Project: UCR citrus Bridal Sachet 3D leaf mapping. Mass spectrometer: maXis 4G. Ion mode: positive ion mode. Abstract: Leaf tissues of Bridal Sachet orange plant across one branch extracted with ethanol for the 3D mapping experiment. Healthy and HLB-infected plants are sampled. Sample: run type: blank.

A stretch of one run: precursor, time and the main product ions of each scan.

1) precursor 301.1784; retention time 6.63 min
111.1151(6)
133.0832(11)
144.0464(13)
153.0692(6)
155.0157(7)
181.0846(7)
181.1646(10)
212.9529(7)
227.0294(4)
227.1239(4)
261.0706(7)
264.0655(8)
265.2169(10)
272.0373(10)
274.0695(6)
276.0434(13)
278.0678(6)
279.8763(11)
282.2767(6)
283.1226(9)
283.2340(13)
294.8885(5)
298.1097(9)
299.0402(7)
299.1856(7)
301.1780(100)

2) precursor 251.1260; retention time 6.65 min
99.9855(8)
131.0031(19)
147.1143(10)
155.0001(12)
156.0189(16)
190.9918(11)
196.0989(18)
203.0573(13)
207.1358(7)
233.1529(13)
240.1493(12)
251.1295(100)

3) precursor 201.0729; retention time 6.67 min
149.0097(13)
153.9747(9)
161.0386(15)
174.9708(14)
176.9693(17)
199.0644(15)
201.0708(100)

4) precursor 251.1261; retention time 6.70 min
98.9717(9)
99.1138(10)
105.0343(12)
115.0356(12)
117.0876(7)
143.0871(8)
188.9673(8)
210.1191(7)
239.0923(13)
240.1622(8)
251.1252(100)

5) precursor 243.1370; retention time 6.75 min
188.0877(5)
191.9576(5)
197.1333(7)
201.0221(10)
203.0981(8)
210.0903(14)
243.1369(100)

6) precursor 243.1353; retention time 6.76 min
121.0983(10)
141.9552(18)
149.0086(13)
162.0892(10)
164.1478(9)
189.0901(6)
219.0300(10)
225.0397(10)
243.1353(100)

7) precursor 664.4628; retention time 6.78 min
87.0409(7)
115.0642(14)
117.0858(7)
133.0847(11)
135.0946(8)
172.9428(8)
173.0947(8)
175.0853(11)
220.0746(7)
232.1327(11)
255.0226(7)
277.2087(8)
279.1548(8)
298.6713(9)
306.2243(6)
319.2213(12)
339.0868(14)
342.0163(7)
403.0635(12)
407.0159(7)
600.4999(11)
608.2183(7)
610.1887(8)
611.4709(7)
647.4247(15)
647.4932(6)
648.4431(12)
664.4691(100)

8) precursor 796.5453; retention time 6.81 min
111.0569(8)
133.0849(31)
151.0147(9)
158.9930(10)
159.1035(8)
167.0208(9)
177.1161(21)
195.0929(7)
233.1867(7)
271.9697(8)
285.2216(8)
369.9930(8)
377.1872(8)
427.3176(8)
478.9416(12)
553.0537(8)
567.3466(8)
629.4142(14)
631.2006(9)
645.0310(9)
693.9597(8)
761.0168(8)
770.0599(8)
773.0267(9)
776.0607(8)
779.5184(28)
780.5595(12)
796.5447(100)

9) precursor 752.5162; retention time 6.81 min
87.0393(13)
89.0596(25)
90.0570(10)
102.0637(14)
133.0863(17)
175.0988(13)
178.1185(26)
190.0436(9)
197.0794(11)
221.1327(9)
239.1618(11)
252.9848(10)
263.1553(12)
277.2261(10)
333.1728(9)
339.9190(14)
389.2374(10)
394.9839(9)
415.2391(14)
497.3718(9)
585.3979(12)
645.3435(12)
707.1973(14)
735.4084(10)
735.4801(16)
736.4955(12)
736.5223(13)
752.5210(100)

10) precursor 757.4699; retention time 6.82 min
87.0355(3)
89.0529(3)
130.9895(4)
149.0156(7)
157.0558(4)
167.0236(4)
177.1106(3)
183.0964(3)
188.0660(3)
217.0626(4)
287.0144(3)
315.1789(3)
334.1718(4)
386.9806(4)
421.2274(5)
471.3409(3)
513.0534(3)
521.2937(3)
553.3008(3)
581.3823(3)
710.0237(3)
736.5936(3)
743.4573(3)
753.4980(4)
754.4402(3)
754.5268(7)
755.4223(3)
757.4716(100)

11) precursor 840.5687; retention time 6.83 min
87.0400(3)
89.0542(12)
133.0558(5)
133.0836(5)
177.1094(8)
183.0590(3)
204.1010(4)
217.1267(5)
259.2130(5)
265.1663(6)
289.1438(4)
327.0198(3)
347.9664(4)
353.2214(4)
366.0455(4)
389.2311(3)
397.2438(4)
456.2679(4)
573.3506(5)
629.4249(5)
641.3266(4)
673.0701(4)
761.4849(4)
815.0236(4)
823.5317(12)
823.5678(9)
824.5590(4)
840.5699(100)

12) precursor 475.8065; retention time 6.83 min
80.0512(21)
89.0562(100)
133.0838(73)
147.0794(88)
152.1119(23)
156.0746(22)
177.1069(35)
178.1111(27)
195.1230(24)
199.1183(21)
221.1379(55)
232.1241(34)
261.1310(42)
262.1754(25)
283.1773(68)
305.1629(38)
327.2045(39)
338.2487(23)
348.2195(30)
351.1947(23)
365.1207(27)
370.2312(24)
393.2164(30)
411.2263(34)
422.2463(31)
437.2387(29)
437.2800(22)
459.2802(61)

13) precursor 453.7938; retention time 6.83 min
89.0567(100)
107.0617(24)
111.1164(20)
133.0830(66)
144.0743(19)
146.0919(27)
147.0766(37)
155.0993(24)
160.9372(20)
166.0874(38)
177.1098(48)
199.1254(23)
227.1001(27)
232.1284(27)
233.1896(20)
254.1423(22)
261.1337(21)
270.1176(20)
270.8700(21)
282.1806(21)
326.2088(31)
326.7116(22)
331.1908(23)
349.1778(25)
350.1880(29)
415.2504(38)
418.3441(25)
451.2288(50)

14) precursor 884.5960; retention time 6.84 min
87.0424(18)
89.0566(48)
133.0849(19)
175.0973(13)
177.1121(26)
207.0612(10)
209.1157(9)
215.0878(9)
225.0195(8)
227.0323(10)
285.2291(9)
293.0631(9)
303.0766(9)
358.0363(9)
447.0481(10)
453.2535(9)
541.3779(9)
545.3318(10)
586.0919(9)
605.3516(9)
676.0408(14)
686.3777(9)
764.7774(9)
804.0143(9)
840.0789(9)
857.4250(12)
867.5114(9)
884.5908(100)

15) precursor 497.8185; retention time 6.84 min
89.0555(67)
91.0588(20)
127.0364(25)
133.0836(100)
134.0871(25)
155.1020(20)
177.1113(54)
188.1035(36)
232.1267(37)
254.1468(28)
255.1476(19)
259.2062(20)
265.1682(24)
276.1500(20)
326.2046(37)
327.2066(22)
331.1757(20)
348.2218(26)
349.1846(31)
370.2307(22)
371.2440(21)
393.2145(35)
482.2765(24)
487.3301(35)
489.3044(38)
489.8098(53)
495.2489(36)
495.3277(30)

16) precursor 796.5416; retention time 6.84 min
87.0425(10)
89.0446(16)
133.0837(16)
175.1033(10)
177.1091(22)
205.1407(8)
232.9615(11)
233.1916(8)
249.0327(8)
283.1666(14)
333.2404(8)
334.1809(9)
338.1972(9)
377.2163(7)
387.0432(7)
486.7722(8)
585.4127(7)
658.0081(9)
659.5712(9)
673.4630(7)
678.9774(11)
724.9895(8)
779.5065(11)
780.5272(16)
781.5592(12)
782.4431(10)
793.2670(9)
796.5467(100)

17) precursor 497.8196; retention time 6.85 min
89.0559(58)
131.0694(23)
133.0839(100)
155.0975(14)
166.0932(25)
177.1129(58)
188.1022(46)
196.1521(13)
199.1239(27)
210.1170(34)
219.1221(14)
221.1407(28)
232.1297(32)
243.1506(15)
254.1413(30)
326.2050(24)
327.2033(14)
348.2231(15)
371.2210(22)
393.2126(19)
437.2447(15)
481.2678(35)
486.8328(18)
487.3277(19)
489.3079(20)
489.8150(14)
495.2522(13)
497.8230(20)

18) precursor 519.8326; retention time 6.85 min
89.0555(100)
113.1333(16)
133.0831(53)
134.0867(17)
144.0785(26)
147.0796(21)
175.1127(20)
177.0539(19)
177.1133(31)
188.1062(44)
210.1176(29)
221.1419(24)
232.1317(52)
235.1357(16)
237.1412(16)
260.1694(20)
261.1318(32)
283.1847(17)
303.2248(16)
305.1562(26)
326.2089(24)
348.2167(28)
349.1831(37)
371.2307(18)
481.2671(30)
508.8379(22)
511.3158(56)
511.8210(16)

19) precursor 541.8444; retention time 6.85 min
80.0494(20)
89.0561(89)
133.0839(100)
147.0792(24)
166.0909(50)
177.1131(85)
188.1042(31)
199.1224(31)
210.1146(36)
221.1426(23)
232.1306(22)
243.1551(25)
254.1428(79)
265.1689(30)
276.1607(36)
304.2015(21)
370.2334(24)
371.2264(19)
437.2329(20)
481.2619(48)
520.3298(22)
525.2821(37)
530.8546(28)
531.3632(24)
533.3359(69)
533.8271(19)
534.3392(26)
541.8380(68)

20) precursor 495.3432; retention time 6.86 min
89.0555(34)
133.0840(100)
145.1087(16)
146.0903(15)
171.0619(14)
177.1117(22)
188.1093(19)
208.1323(21)
210.1197(27)
221.1357(25)
230.1653(17)
232.1278(30)
239.1548(30)
243.1623(28)
274.1846(20)
276.1554(25)
283.1884(14)
295.7176(15)
304.1878(17)
305.1541(16)
345.7314(15)
409.2079(15)
430.7789(15)
431.2696(14)
481.2737(18)
486.8069(14)
489.3030(19)
493.3159(69)

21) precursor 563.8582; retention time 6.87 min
87.0395(18)
89.0561(57)
102.0633(24)
124.0766(23)
131.0690(34)
133.0828(100)
144.0753(20)
155.0977(20)
166.0895(16)
175.0950(20)
177.1097(82)
178.1161(22)
188.1058(40)
199.1238(23)
210.1174(22)
221.1379(19)
232.1224(26)
243.1489(20)
254.1425(36)
276.1579(38)
298.1735(19)
349.1834(23)
371.2307(26)
499.2849(20)
525.2932(35)
552.8557(40)
555.3511(24)
555.8465(45)

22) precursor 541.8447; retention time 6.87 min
89.0570(100)
133.0868(54)
155.0990(28)
173.0966(40)
177.1116(76)
188.0991(31)
210.1213(38)
221.1414(55)
232.1270(70)
233.0695(29)
243.1509(35)
259.2073(23)
266.1611(28)
276.1562(31)
309.1942(28)
326.2069(28)
327.1949(28)
349.1884(36)
371.2264(22)
415.1907(24)
430.2598(21)
481.2674(28)
495.2593(22)
525.2896(28)
531.3719(28)
533.3311(44)
533.8321(30)
541.8458(53)

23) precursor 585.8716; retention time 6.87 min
87.0403(45)
89.0560(89)
133.0821(100)
166.0947(24)
177.1130(59)
188.1042(59)
232.1288(61)
254.1431(55)
276.1559(35)
277.1104(22)
340.7414(32)
349.1851(25)
361.7286(27)
388.0547(21)
392.7472(34)
437.2284(24)
443.1976(21)
481.2750(22)
525.2870(30)
544.8586(22)
557.4896(22)
569.3142(22)
577.3524(22)
577.8732(61)
582.3766(23)
583.3757(35)
584.3229(27)
585.8674(70)

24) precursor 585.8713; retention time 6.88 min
87.0453(32)
89.0555(79)
102.0669(21)
133.0846(47)
155.0989(76)
175.0931(21)
177.1122(82)
215.0914(21)
221.1408(50)
223.1109(26)
254.1384(60)
259.2077(23)
274.1855(21)
296.1956(22)
305.1617(21)
309.1747(21)
339.7140(30)
371.2369(35)
393.1987(23)
528.2991(21)
575.3948(35)
575.8907(21)
577.3842(28)
577.8633(24)
582.3671(62)
583.3171(25)
583.8951(36)
585.8690(100)

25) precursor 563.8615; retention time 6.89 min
89.0540(90)
119.0777(33)
133.0842(53)
147.0802(53)
177.1113(43)
178.1103(40)
192.1380(53)
210.1170(83)
221.1345(36)
233.1933(41)
247.9414(44)
254.1423(100)
261.1931(41)
321.6857(39)
326.2090(59)
337.2336(44)
343.2165(36)
348.7236(53)
349.2030(43)
354.2151(34)
393.2155(40)
418.4591(51)
437.2340(73)
441.3140(37)
506.1004(36)
534.7578(40)
547.0886(50)
553.8766(34)

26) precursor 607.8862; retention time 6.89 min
89.0541(100)
102.0634(41)
124.0786(32)
133.0847(83)
144.0751(37)
155.1060(32)
177.1132(73)
178.1144(45)
188.1082(27)
191.1069(27)
194.9491(31)
209.0581(28)
233.1245(33)
239.1158(32)
254.1466(88)
276.1658(39)
278.2192(51)
340.2631(26)
348.2704(28)
385.1257(32)
415.2767(38)
438.2356(27)
481.2650(31)
539.2734(29)
554.3409(30)
604.9628(34)
605.4072(38)
607.8843(82)

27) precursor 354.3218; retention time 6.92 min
75.0219(7)
77.0006(24)
95.0112(6)
101.0367(8)
103.0540(6)
121.0600(7)
125.0772(5)
127.1486(5)
149.0139(7)
173.1292(7)
185.0834(5)
208.9437(5)
225.1124(8)
227.1400(15)
233.1404(9)
267.1754(7)
285.1461(6)
306.0942(10)
313.2969(20)
331.0315(6)
331.3054(100)
331.8312(9)
332.2852(14)
332.3143(13)
333.3000(6)
337.2197(5)
337.9080(6)
349.3264(6)

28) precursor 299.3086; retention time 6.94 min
111.0765(8)
117.9918(8)
149.1352(8)
152.9416(7)
192.0209(11)
208.0090(9)
257.2460(6)
266.9991(6)
279.2159(8)
279.2452(10)
282.2797(100)
282.3257(7)
283.1718(18)
283.2809(16)
284.0436(8)
299.3087(15)

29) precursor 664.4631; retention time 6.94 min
89.0554(12)
110.9739(10)
121.0613(8)
131.0616(9)
133.0856(17)
147.0779(11)
188.1024(15)
195.1198(9)
221.1383(10)
233.1891(11)
254.1450(8)
280.1448(9)
290.1652(14)
340.9622(9)
393.0108(11)
463.1977(14)
463.2546(8)
497.2145(8)
536.3126(8)
546.9416(9)
601.4832(11)
607.0994(11)
622.1327(8)
627.1784(10)
647.4435(20)
648.4214(8)
652.6877(9)
664.4605(100)

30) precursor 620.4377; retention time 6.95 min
87.0407(9)
89.0559(10)
133.0790(6)
162.1027(7)
177.1107(13)
188.0667(8)
210.9189(7)
239.0345(7)
246.9319(10)
247.1739(7)
268.0793(8)
277.2214(23)
289.9410(7)
296.1570(11)
303.1495(6)
307.0575(7)
331.1664(8)
415.2581(6)
470.9236(7)
470.9836(6)
508.1209(6)
510.1071(6)
537.3512(6)
586.1566(8)
603.4161(35)
604.4147(8)
613.3696(9)
620.4434(100)

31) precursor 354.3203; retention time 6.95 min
79.0136(12)
95.0137(25)
117.0700(6)
131.0902(14)
137.0553(11)
137.0949(9)
147.0866(23)
157.0311(10)
167.0567(7)
192.0518(6)
227.1028(8)
227.1276(8)
233.1920(7)
243.0057(6)
286.9508(8)
297.2777(6)
299.1432(11)
309.0418(8)
313.2948(58)
314.2975(13)
319.2343(7)
326.1051(9)
326.1870(9)
331.2258(7)
331.3041(100)
332.3018(14)
349.3148(14)
354.3199(80)

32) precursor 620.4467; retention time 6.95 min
89.0562(10)
130.9996(12)
133.0838(26)
133.0993(15)
155.0571(12)
177.1205(15)
195.0020(10)
210.9160(10)
235.1324(10)
248.9838(10)
261.0938(11)
267.9469(10)
269.9333(10)
297.0150(10)
304.2283(12)
345.1731(22)
387.2578(11)
458.8588(17)
461.5027(13)
493.0021(12)
509.0151(14)
554.8239(12)
575.0262(17)
575.1655(10)
585.3499(10)
603.4184(19)
604.4446(11)
620.4414(100)

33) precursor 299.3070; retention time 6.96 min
119.0840(10)
282.2823(100)
283.1746(7)
283.2845(24)
299.3087(44)

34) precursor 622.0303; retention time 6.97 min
79.0130(3)
89.0568(4)
133.0847(6)
135.1087(3)
147.0764(7)
182.9676(4)
208.9671(3)
245.9411(7)
246.9316(7)
247.1758(4)
269.9356(4)
287.9496(4)
290.0283(3)
333.0877(4)
333.9459(3)
357.1370(4)
369.2061(4)
381.2375(4)
391.3036(6)
394.0155(4)
455.9869(3)
476.0071(3)
540.0109(6)
568.1459(4)
603.3961(7)
604.4458(4)
620.4359(32)
622.0281(100)

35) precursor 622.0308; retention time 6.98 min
89.0629(5)
133.0874(10)
244.9217(6)
245.9429(6)
247.9334(4)
251.8645(4)
269.9402(5)
277.2185(4)
287.1534(4)
287.9491(4)
309.9380(5)
331.0017(5)
352.9563(4)
357.9811(4)
373.0820(4)
373.9651(6)
375.9130(5)
391.9823(4)
415.9681(5)
423.1170(4)
475.9974(6)
540.0091(6)
558.0174(4)
563.9695(4)
565.3268(4)
603.4133(8)
620.4398(45)
622.0297(100)

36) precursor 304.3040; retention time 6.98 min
91.0494(30)
111.0767(9)
124.0250(10)
125.1290(4)
153.0000(4)
168.9779(11)
199.1738(9)
205.1114(7)
207.9820(10)
209.0523(8)
212.2019(5)
212.2348(6)
229.0356(6)
233.1375(9)
241.2001(11)
261.1484(8)
304.3003(100)

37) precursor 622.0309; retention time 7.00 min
133.0795(2)
147.0723(2)
171.9520(2)
212.9152(2)
221.1419(2)
244.9469(2)
245.9321(4)
246.9424(2)
267.9487(2)
277.2090(2)
289.9463(2)
315.1860(2)
329.9701(2)
331.9565(2)
349.9643(4)
353.9508(2)
455.9940(3)
476.0127(3)
540.0060(6)
540.9997(2)
549.0602(2)
574.1303(2)
588.5162(3)
603.4109(5)
604.4167(4)
605.4435(3)
620.4396(25)
622.0314(100)

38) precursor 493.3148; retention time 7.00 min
79.0142(7)
89.0515(10)
124.0797(8)
180.9258(10)
183.0099(10)
211.0719(12)
211.8913(7)
213.0339(10)
217.0970(11)
226.0318(10)
247.9492(8)
251.0787(9)
256.9572(13)
281.0371(9)
303.1505(9)
339.2243(9)
351.1888(8)
383.1666(9)
387.7604(7)
394.9478(9)
401.1632(8)
419.1781(8)
421.2195(8)
427.0776(9)
430.7662(9)
447.5372(10)
473.0210(8)
493.3112(100)

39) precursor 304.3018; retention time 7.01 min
87.0417(1)
91.0507(10)
107.0712(2)
126.1013(1)
130.9989(1)
159.0043(1)
163.0235(1)
167.0249(1)
172.8673(1)
184.9633(1)
194.0885(1)
196.9506(1)
203.0683(1)
203.1760(1)
205.0022(1)
209.0365(1)
212.2360(11)
213.2442(7)
215.1379(2)
216.1437(1)
226.1885(1)
229.0413(1)
245.0048(1)
245.0887(1)
266.8763(1)
283.2674(1)
302.3108(1)
304.3026(100)

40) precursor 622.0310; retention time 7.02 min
87.0406(3)
89.0591(4)
131.0706(4)
177.1109(3)
188.0724(3)
209.9839(3)
233.1922(7)
243.9438(5)
244.9217(3)
245.9355(3)
274.9324(3)
277.2314(3)
292.0518(3)
306.9301(3)
309.1881(3)
329.9578(4)
331.9557(4)
333.9539(3)
349.9727(3)
356.8596(3)
375.1977(3)
391.9428(3)
415.9803(3)
540.0032(10)
592.6187(3)
603.4125(9)
620.4448(23)
622.0315(100)

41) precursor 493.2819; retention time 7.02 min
91.0423(72)
125.9575(94)
226.9765(66)
244.9860(38)
245.0237(69)
259.0186(84)
261.0158(81)
267.1176(94)
277.2224(69)
283.1779(94)
352.1397(100)
381.0513(34)
381.1504(50)
389.0550(62)
401.1723(56)
405.2135(38)
413.2176(41)
419.2472(56)
421.1995(34)
431.0294(62)
455.0687(78)
474.2551(38)
477.1433(69)
486.8960(47)
489.3072(91)

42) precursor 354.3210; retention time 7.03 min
76.9975(14)
98.0446(8)
100.9874(11)
111.0556(9)
117.0745(8)
130.9960(9)
131.0794(13)
134.0681(8)
139.0415(10)
145.0972(15)
147.0829(12)
155.1041(9)
165.0906(11)
185.1266(9)
249.2347(9)
251.9833(8)
283.0561(10)
293.2717(12)
295.1769(12)
313.2892(15)
313.3291(11)
314.2874(11)
331.3067(100)
333.3151(10)
339.1973(9)
349.3149(19)
350.3155(14)
354.3220(31)

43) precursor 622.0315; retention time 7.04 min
91.0524(16)
121.0636(33)
123.0791(23)
133.0689(18)
133.0878(30)
135.1121(16)
165.0959(13)
177.1117(21)
212.9275(13)
233.1899(24)
247.9651(16)
262.0855(14)
277.2282(15)
310.0078(13)
310.9767(14)
373.9486(13)
413.9779(20)
491.2676(16)
525.3281(17)
527.0190(19)
549.2881(14)
565.0683(16)
578.0848(13)
603.4080(35)
604.4086(22)
620.3704(29)
620.4452(100)
622.0394(99)

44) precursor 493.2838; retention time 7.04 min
133.0661(7)
186.0473(7)
201.0663(7)
233.9047(8)
243.1507(8)
247.0176(6)
259.0181(10)
282.0712(10)
293.0057(7)
323.1349(8)
327.1940(6)
337.9140(4)
340.1516(11)
389.1471(4)
419.1823(8)
419.2393(16)
420.3557(8)
421.2709(6)
422.2403(8)
442.1956(4)
451.2012(10)
472.0411(7)
486.6923(7)
491.2453(7)
493.2873(100)

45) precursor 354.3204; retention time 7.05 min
76.9991(10)
97.0412(10)
112.1166(7)
113.0238(10)
117.0720(22)
120.0569(9)
127.0939(10)
147.0840(12)
163.0365(9)
165.0928(10)
167.1060(12)
196.0835(8)
236.9988(8)
239.2332(10)
259.9837(10)
288.9203(8)
313.2931(32)
314.2973(18)
329.2814(11)
331.3057(100)
331.4083(9)
332.2996(23)
333.3054(19)
338.3663(11)
342.9329(8)
349.1094(8)
349.3254(9)
350.3131(8)

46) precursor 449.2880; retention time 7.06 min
98.9816(11)
127.0338(6)
130.9995(10)
132.9726(11)
159.1142(6)
203.0667(8)
237.0355(9)
254.1049(10)
294.7042(10)
305.1224(8)
305.2365(10)
315.0580(5)
329.2049(5)
337.1700(12)
357.1533(9)
402.9804(8)
403.1605(10)
403.7300(9)
405.0530(9)
408.0223(8)
409.1818(10)
409.2795(7)
419.1719(10)
423.0578(14)
430.3167(7)
433.2738(5)
447.2733(16)
449.2876(100)

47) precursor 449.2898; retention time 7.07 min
115.9995(11)
122.9882(10)
165.0313(14)
170.9925(7)
174.1346(9)
187.9965(10)
203.0877(8)
219.0631(5)
245.0422(8)
251.0473(5)
261.1870(12)
261.8449(7)
272.0271(11)
276.0956(7)
339.1081(5)
358.8996(4)
363.0912(8)
377.2071(8)
381.1871(7)
382.9995(7)
388.1605(6)
403.2431(8)
410.0254(8)
410.1713(7)
419.1797(7)
447.2781(12)
449.2911(100)

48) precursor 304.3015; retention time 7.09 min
91.0500(31)
97.0962(3)
135.1139(5)
157.0175(2)
196.9543(4)
212.2356(18)
213.2412(16)
232.0879(4)
258.9747(2)
264.0439(3)
302.3058(3)
304.3036(100)

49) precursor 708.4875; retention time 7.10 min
89.0560(22)
133.0908(13)
165.0231(15)
182.0694(13)
186.0991(13)
225.9892(9)
233.1902(9)
277.2166(15)
278.2230(15)
345.0365(9)
375.7802(12)
401.2422(9)
442.9707(11)
513.1073(11)
524.8976(9)
538.2500(10)
545.8983(9)
565.6045(13)
620.0742(14)
631.9896(9)
645.0380(9)
646.1111(10)
656.0390(13)
686.0494(9)
691.4642(11)
691.6473(10)
692.4578(13)
708.4872(100)

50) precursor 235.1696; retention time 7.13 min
88.9500(6)
141.9970(7)
158.0517(12)
177.1219(6)
179.1091(7)
191.9128(6)
198.1250(3)
212.9647(8)
223.0359(5)
235.1714(100)

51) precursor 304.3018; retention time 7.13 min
91.0443(15)
147.0554(4)
163.1140(8)
192.1717(4)
197.0091(5)
209.0475(6)
212.2385(7)
213.2322(4)
243.3057(8)
251.0814(5)
251.2029(4)
261.1436(6)
263.0133(5)
287.2263(4)
291.9705(5)
304.3027(100)
